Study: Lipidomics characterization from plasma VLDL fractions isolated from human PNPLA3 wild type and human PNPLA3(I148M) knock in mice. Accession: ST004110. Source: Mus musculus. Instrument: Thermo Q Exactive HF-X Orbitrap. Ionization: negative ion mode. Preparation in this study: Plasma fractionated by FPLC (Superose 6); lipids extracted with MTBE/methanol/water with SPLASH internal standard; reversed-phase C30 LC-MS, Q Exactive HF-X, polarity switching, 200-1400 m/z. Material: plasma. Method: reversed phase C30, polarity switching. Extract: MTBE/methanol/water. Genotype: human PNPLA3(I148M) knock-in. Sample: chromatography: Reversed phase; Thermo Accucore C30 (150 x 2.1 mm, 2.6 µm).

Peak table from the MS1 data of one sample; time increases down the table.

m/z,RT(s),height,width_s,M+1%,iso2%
770.9618,506,8.4e4,7,-,-
588.8357,506,8.4e4,18,-,-
688.7874,506,7.8e4,14,-,-
576.8823,507,1.3e5,15,-,-
542.8544,507,1.3e5,10,-,-
443.1516,507,1.0e5,9,-,-
554.9390,507,9.3e4,10,-,-
582.8821,507,8.4e4,31,-,-
548.9481,507,7.8e4,8,-,-
548.8825,507,7.0e4,12,-,-
621.8674,507,7.0e4,11,-,-
248.9062,507,3.4e5,11,-,-
644.8044,507,8.4e4,12,-,-
690.9557,507,7.4e4,4,-,-
248.7300,510,8.9e4,32,-,-
249.9636,510,8.6e4,7,-,-
357.0644,510,6.9e4,11,-,-
330.1119,511,8.0e4,27,-,-
247.7955,512,8.0e4,20,-,-
339.9044,513,8.0e4,33,-,-
267.0680,515,9.2e4,10,-,-
249.1190,518,9.3e4,17,-,-
638.8127,518,7.8e4,7,-,-
249.0096,520,1.7e5,19,-,-
224.8716,520,1.3e5,12,-,-
249.9639,520,7.5e4,7,-,-
229.0504,521,7.4e4,5,-,-
773.6434,522,7.4e4,14,-,-
299.0980,523,8.8e4,37,-,-
248.8273,525,9.9e4,9,-,-
294.9538,526,8.5e4,28,-,-
540.9239,529,8.7e4,5,-,-
249.9640,530,8.7e4,4,-,-
838.9483,530,8.2e4,36,-,-
325.1844,530,8.2e4,66,-,-
384.9486,530,7.6e4,12,-,-
814.6013,530,7.0e4,7,-,-
804.5077,531,9.4e4,6,-,-
224.8669,531,1.2e5,4,-,-
534.9320,534,7.8e4,11,-,-
